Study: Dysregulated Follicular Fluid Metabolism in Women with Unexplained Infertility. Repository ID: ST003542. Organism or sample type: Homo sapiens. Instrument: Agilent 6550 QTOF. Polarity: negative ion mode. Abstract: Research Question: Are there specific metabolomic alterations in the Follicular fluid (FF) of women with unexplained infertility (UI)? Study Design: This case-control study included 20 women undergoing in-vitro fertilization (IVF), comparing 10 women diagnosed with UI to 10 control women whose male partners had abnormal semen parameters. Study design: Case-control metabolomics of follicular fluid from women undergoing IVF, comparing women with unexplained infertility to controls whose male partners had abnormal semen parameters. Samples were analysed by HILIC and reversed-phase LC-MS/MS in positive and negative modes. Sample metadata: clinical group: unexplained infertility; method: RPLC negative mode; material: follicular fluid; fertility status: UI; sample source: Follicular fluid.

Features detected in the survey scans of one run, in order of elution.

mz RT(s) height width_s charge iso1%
333.204 403 1.1e3 33 - -
222.999 403 1.1e3 28 - -
581.005 403 1.1e3 17 - -
234.932 403 5.2e2 13 - -
491.260 403 5.0e2 12 - -
186.873 403 4.3e2 8 - -
282.986 404 1.7e3 11 - -
483.001 404 1.7e3 16 - -
260.995 404 1.2e3 28 - -
615.010 404 9.5e2 12 - -
581.293 404 9.0e2 6 - -
330.922 404 8.7e2 30 - -
383.188 404 8.2e2 36 - -
377.254 405 1.6e3 32 - -
535.010 405 1.4e3 70 - -
140.917 405 1.1e3 94 - -
173.838 405 8.1e2 36 - -
325.200 405 6.4e2 6 - -
228.864 406 1.8e3 149 - -
248.992 406 1.5e3 30 - -
129.892 406 1.4e3 137 - -
200.925 406 8.0e2 18 - -
155.911 406 7.9e2 45 - -
338.240 406 7.6e2 27 - -
273.014 406 7.4e2 10 - -
287.220 406 7.3e2 47 - -
385.167 406 7.2e2 12 - -
130.924 406 6.5e2 34 - -
138.920 409 1.0e3 121 - -
210.897 409 8.1e2 50 - -
605.310 409 5.2e2 10 - -
168.835 411 3.6e3 144 - -
322.993 411 2.2e3 79 - -
425.001 411 1.9e3 21 - -
408.994 411 1.9e3 99 - -
232.987 411 1.3e3 27 - -
383.155 411 1.1e3 52 - -
623.025 411 9.8e2 21 - -
230.862 411 8.6e2 56 - -
309.205 411 8.1e2 46 - -
379.248 411 7.7e2 50 - -
157.907 411 4.6e2 22 - -
427.214 413 2.8e3 50 1 34
449.001 413 2.0e3 37 - -
214.991 413 1.1e3 27 - -
118.029 413 8.7e2 84 - -
625.018 413 8.6e2 24 - -
141.867 413 7.9e2 59 - -
203.797 413 7.5e2 64 - -
511.289 416 2.7e3 25 1 29
509.273 416 2.5e3 31 1 39
148.890 416 2.0e3 138 - -
324.993 416 2.0e3 63 - -
515.009 416 1.8e3 36 - -
713.470 416 1.4e3 12 - -
463.078 416 1.1e3 14 - -
115.920 416 1.0e3 151 - -
208.984 416 1.0e3 42 - -
207.835 416 8.4e2 38 - -
311.220 419 2.8e3 41 1 22
463.004 419 2.1e3 55 - -
298.990 419 1.9e3 24 - -
156.920 419 1.6e3 118 - -
272.990 419 1.3e3 32 - -
637.019 419 7.1e2 14 - -
225.844 419 6.8e2 35 - -
241.179 419 5.9e2 28 - -
665.030 419 4.8e2 16 - -
366.992 422 2.0e3 37 - -
591.024 422 1.2e3 44 - -
194.893 422 1.1e3 88 - -
212.994 422 1.1e3 35 - -
346.890 422 1.1e3 46 - -
335.221 422 7.6e2 47 - -
223.168 422 6.4e2 39 - -
517.009 424 2.1e3 46 - -
300.994 424 1.7e3 48 - -
344.994 424 1.6e3 46 - -
131.889 424 1.5e3 122 - -
246.996 424 1.5e3 24 - -
294.992 424 1.3e3 53 - -
245.002 424 1.0e3 36 - -
424.245 424 8.7e2 20 - -
205.839 424 8.4e2 32 - -
256.767 424 7.0e2 20 - -
335.215 424 6.0e2 19 - -
354.989 426 2.9e3 111 - -
152.883 426 2.9e3 115 - -
342.988 426 2.6e3 118 - -
336.993 426 2.3e3 152 - -
298.993 426 2.2e3 47 - -
481.008 426 2.2e3 44 - -
278.990 426 1.8e3 40 - -
306.991 426 1.7e3 22 - -
178.993 426 1.5e3 81 - -
583.018 426 1.5e3 28 - -
446.288 426 1.4e3 24 - -
130.992 426 1.1e3 116 - -
583.253 426 1.1e3 30 - -
176.925 426 1.0e3 109 - -
373.225 426 7.5e2 20 - -
142.948 426 7.1e2 13 - -
514.286 426 5.6e2 18 - -
316.986 428 2.4e3 173 - -
519.010 428 2.1e3 58 - -
481.163 428 2.1e3 90 - -
477.004 428 2.1e3 54 - -
573.015 428 1.5e3 40 - -
199.169 428 1.4e3 29 - -
258.994 428 1.3e3 18 - -
479.060 428 1.2e3 24 - -
288.997 428 1.2e3 16 - -
160.914 428 1.2e3 85 - -
140.950 428 1.1e3 128 - -
176.885 428 9.0e2 39 - -
209.002 428 8.9e2 53 - -
525.221 428 6.7e2 22 - -
393.174 428 5.7e2 37 - -
356.993 432 2.3e3 193 - -
388.994 432 2.2e3 192 - -
495.330 432 1.6e3 47 - -
144.991 432 1.5e3 77 - -
378.240 432 8.6e2 15 - -
474.236 432 7.6e2 20 - -
169.010 432 7.4e2 13 - -
381.263 432 6.6e2 17 - -
202.924 432 6.4e2 62 - -
220.850 432 5.0e2 20 - -
400.997 434 3.2e3 175 - -
360.993 434 2.6e3 184 - -
348.992 434 2.4e3 108 - -
557.014 434 1.9e3 50 - -
158.918 434 1.8e3 158 - -
508.998 434 1.8e3 14 - -
607.263 434 1.7e3 32 - -
267.195 434 1.3e3 51 - -
141.889 434 1.2e3 230 - -
256.986 434 1.2e3 10 - -
196.992 434 8.1e2 24 - -
236.896 434 7.5e2 99 - -
375.184 434 6.7e2 41 - -
488.302 436 3.3e3 37 1 23
414.991 436 2.6e3 41 - -
527.010 436 2.0e3 50 - -
529.003 436 1.9e3 23 - -
411.223 436 1.2e3 42 - -
288.990 436 1.2e3 29 - -
178.882 436 9.7e2 57 - -
653.268 436 8.3e2 22 - -
377.084 436 7.2e2 53 - -
691.019 436 5.9e2 19 - -
368.993 439 2.8e3 79 - -
450.993 439 2.7e3 19 - -
328.988 439 2.5e3 140 - -
313.236 439 2.2e3 39 - -
290.989 439 2.2e3 70 - -
230.988 439 1.7e3 119 - -
236.993 439 1.4e3 34 - -
238.993 439 1.2e3 30 - -
142.992 439 1.1e3 88 - -
505.083 439 7.7e2 21 - -
164.926 439 7.4e2 19 - -
222.848 439 6.0e2 56 - -
519.014 441 2.5e3 32 - -
350.996 441 2.0e3 154 - -
352.991 441 2.0e3 122 - -
312.995 441 1.7e3 39 - -
226.994 441 1.4e3 126 - -
174.920 441 5.8e2 18 - -
495.292 442 2.9e3 32 - -
453.146 442 2.8e3 42 1 23
470.304 442 1.8e3 42 - -
471.302 442 1.8e3 76 - -
407.278 442 7.8e2 25 - -
675.027 442 7.7e2 18 - -
221.004 442 7.1e2 12 - -
427.255 442 6.1e2 23 - -
382.997 443 2.1e3 151 - -
324.993 443 2.1e3 147 - -
585.012 443 2.0e3 44 - -
308.993 443 1.6e3 140 - -
317.211 443 1.0e3 39 - -
604.254 443 1.0e3 22 - -
210.998 443 1.0e3 24 - -
340.990 446 2.8e3 172 - -
420.998 446 2.8e3 163 - -
571.008 446 2.1e3 38 - -
455.155 446 1.9e3 56 - -
497.304 446 1.7e3 17 - -
599.248 446 1.5e3 32 1 45
631.240 446 1.4e3 30 - -
445.255 446 1.1e3 30 - -
447.308 446 1.1e3 16 - -
416.286 446 1.0e3 30 - -
345.204 446 9.3e2 67 - -
538.020 446 5.9e2 22 - -
396.993 448 3.0e3 151 - -
342.989 448 2.6e3 19 - -
370.992 448 2.0e3 65 - -
338.239 448 1.3e3 32 - -
150.859 448 1.2e3 19 - -
551.284 448 1.2e3 30 - -
233.002 448 1.1e3 37 - -
194.081 448 9.2e2 113 - -
253.135 448 8.3e2 19 - -
506.011 448 7.2e2 40 - -
490.998 451 3.3e3 150 - -
406.995 451 3.0e3 152 - -
223.000 451 1.3e3 23 - -
473.304 451 1.3e3 56 - -
146.987 451 1.2e3 147 - -
430.269 451 8.6e2 24 - -
343.215 451 7.5e2 12 - -
415.282 453 3.4e3 35 - -
428.995 453 3.1e3 217 - -
376.992 453 2.3e3 134 - -
493.309 453 1.5e3 14 - -
329.210 453 1.3e3 24 - -
695.020 453 8.4e2 9 - -
126.904 453 7.0e2 23 - -
508.261 454 1.5e3 25 1 50
320.188 454 1.2e3 34 - -
455.243 454 7.0e2 13 - -
687.017 454 7.0e2 15 - -
558.207 454 6.5e2 7 - -
301.118 455 2.6e3 32 - -
366.989 455 2.5e3 82 - -
447.000 455 2.2e3 106 - -
240.991 455 1.6e3 109 - -
497.285 455 1.5e3 7 - -
244.985 455 1.5e3 149 - -
250.144 455 1.4e3 41 - -
539.235 455 1.2e3 29 - -
417.296 455 1.2e3 34 - -
234.998 455 1.1e3 66 - -
110.906 455 9.3e2 32 - -
541.235 455 7.8e2 23 - -
444.996 458 2.9e3 140 - -
519.004 458 2.7e3 142 - -
272.995 458 1.8e3 136 - -
277.143 458 1.4e3 57 - -
176.997 458 1.1e3 109 - -
472.305 458 7.3e2 33 - -
422.997 461 2.6e3 164 - -
426.996 461 2.4e3 204 - -
637.022 461 1.8e3 22 - -
457.257 461 1.7e3 40 - -
225.185 461 1.6e3 32 - -
268.992 461 1.5e3 58 - -
500.254 461 7.7e2 23 - -
465.169 461 7.6e2 59 - -
175.839 461 6.4e2 19 - -
415.997 461 5.8e2 21 - -
535.005 463 3.1e3 107 - -
390.992 463 3.0e3 176 - -
392.991 463 3.0e3 112 - -
607.016 463 2.2e3 42 - -
413.267 463 2.0e3 38 - -
318.991 463 2.0e3 64 - -
338.994 463 1.9e3 180 - -
310.992 463 1.8e3 159 - -
320.991 463 1.7e3 88 - -
332.989 463 1.7e3 80 - -
401.219 463 1.6e3 58 - -
257.001 463 1.2e3 14 - -
679.026 463 1.2e3 32 - -
208.983 463 7.5e2 33 - -
283.135 463 7.4e2 22 - -
173.002 463 5.6e2 20 - -
352.990 464 1.9e3 76 - -
291.004 464 1.3e3 77 - -
470.298 464 1.3e3 33 - -
194.988 464 1.3e3 153 - -
270.980 464 1.2e3 37 - -
132.990 464 1.1e3 82 - -
414.274 464 9.6e2 35 - -
425.250 464 8.9e2 34 - -
556.010 464 7.0e2 23 - -
727.018 464 6.9e2 12 - -
262.781 464 6.8e2 66 - -
383.151 464 6.8e2 17 - -
505.004 465 3.6e3 144 - -
412.996 465 3.0e3 133 - -
485.000 465 2.8e3 244 - -
361.237 465 2.7e3 30 - -
408.994 465 2.7e3 175 - -
364.992 465 2.1e3 108 - -
112.985 465 1.8e3 107 - -
344.991 465 1.8e3 22 - -
178.991 465 1.3e3 15 - -
457.171 465 1.2e3 44 - -
568.281 465 9.3e2 22 - -
397.269 465 9.2e2 14 - -
386.992 467 3.1e3 119 - -
497.003 467 2.9e3 121 - -
315.251 467 2.7e3 35 - -
296.995 467 2.2e3 181 - -
342.989 467 2.1e3 49 - -
270.986 467 1.2e3 23 - -
404.256 467 8.2e2 30 - -
501.240 467 8.0e2 36 - -
569.011 471 3.6e3 192 - -
537.009 471 3.4e3 119 1 27
380.991 471 3.2e3 80 - -
438.997 471 3.2e3 136 - -
432.998 471 3.1e3 148 - -
470.998 471 3.0e3 129 - -
378.992 471 2.5e3 180 - -
348.994 471 2.5e3 67 - -
176.834 471 2.0e3 235 - -
339.250 471 1.3e3 40 - -
128.995 471 1.1e3 141 - -
320.193 471 9.9e2 30 - -
697.026 471 9.7e2 42 - -
426.260 471 8.9e2 22 - -
384.994 475 2.5e3 275 - -
657.024 475 1.8e3 36 - -
243.195 475 1.3e3 39 - -
466.270 475 1.3e3 39 - -
150.861 475 1.1e3 27 - -
196.984 475 1.0e3 28 - -
507.213 475 8.6e2 17 - -
423.217 475 7.5e2 28 - -
570.288 475 7.4e2 19 - -
551.010 478 3.0e3 241 - -
414.993 478 2.8e3 82 - -
461.001 478 2.6e3 86 - -
307.157 478 2.2e3 42 - -
236.993 478 1.5e3 29 - -
430.289 478 1.4e3 25 - -
208.986 478 1.0e3 32 - -
424.246 478 9.5e2 22 - -
707.027 478 9.2e2 54 - -
456.996 482 3.5e3 122 - -
427.258 482 3.5e3 30 1 35
473.000 482 3.3e3 189 - -
511.273 482 2.7e3 46 - -
447.307 482 2.6e3 42 - -
363.252 482 2.5e3 42 1 34
402.996 482 2.3e3 249 - -
284.994 482 1.8e3 87 - -
391.282 482 1.4e3 25 - -
186.997 482 1.2e3 111 - -
398.994 486 3.2e3 141 - -
493.002 486 3.0e3 250 - -
434.995 486 2.9e3 159 - -
464.999 486 2.8e3 173 - -
304.988 486 2.8e3 200 - -
572.303 486 8.8e2 22 - -
430.988 490 3.6e3 60 - -
567.006 490 3.5e3 207 - -
502.999 490 3.1e3 132 - -
424.997 490 2.8e3 229 - -
227.199 490 2.3e3 34 - -
318.991 490 1.7e3 50 - -
332.994 490 1.6e3 45 - -
323.105 490 1.2e3 37 - -
182.988 490 1.1e3 179 - -
234.994 490 1.1e3 40 - -
583.012 493 3.5e3 184 - -
450.997 493 3.4e3 129 - -
442.996 493 3.2e3 130 - -
365.266 493 3.2e3 28 - -
466.999 493 3.0e3 253 - -
404.994 493 2.8e3 132 - -
458.997 493 2.8e3 164 - -
354.992 493 2.5e3 54 - -
280.990 493 2.3e3 120 - -
498.266 493 2.2e3 23 - -
248.994 493 2.1e3 122 - -
230.986 493 1.8e3 31 - -
163.000 493 1.5e3 148 - -
355.110 493 1.4e3 32 - -
210.996 493 1.3e3 113 - -
238.995 493 1.1e3 43 - -
198.996 493 1.1e3 61 - -
541.002 498 3.6e3 130 - -
509.001 498 3.2e3 122 - -
477.000 498 3.1e3 106 - -
615.016 498 3.1e3 94 - -
529.005 498 3.1e3 159 - -
510.998 498 3.0e3 26 - -
621.012 498 2.9e3 204 - -
613.013 498 2.9e3 71 - -
269.210 498 2.8e3 47 - -
525.004 498 2.7e3 131 - -
322.994 498 2.4e3 109 - -
366.993 498 2.4e3 55 - -
562.312 498 2.2e3 32 - -
463.257 498 2.2e3 67 - -
292.987 498 2.2e3 193 - -
278.987 498 1.8e3 64 - -
287.221 498 1.4e3 24 - -
222.997 498 1.3e3 44 - -
193.086 498 1.3e3 88 - -
436.997 501 3.4e3 240 - -
597.014 501 3.3e3 94 - -
500.999 501 3.2e3 95 - -
617.010 501 3.1e3 191 - -
455.001 501 3.1e3 169 - -
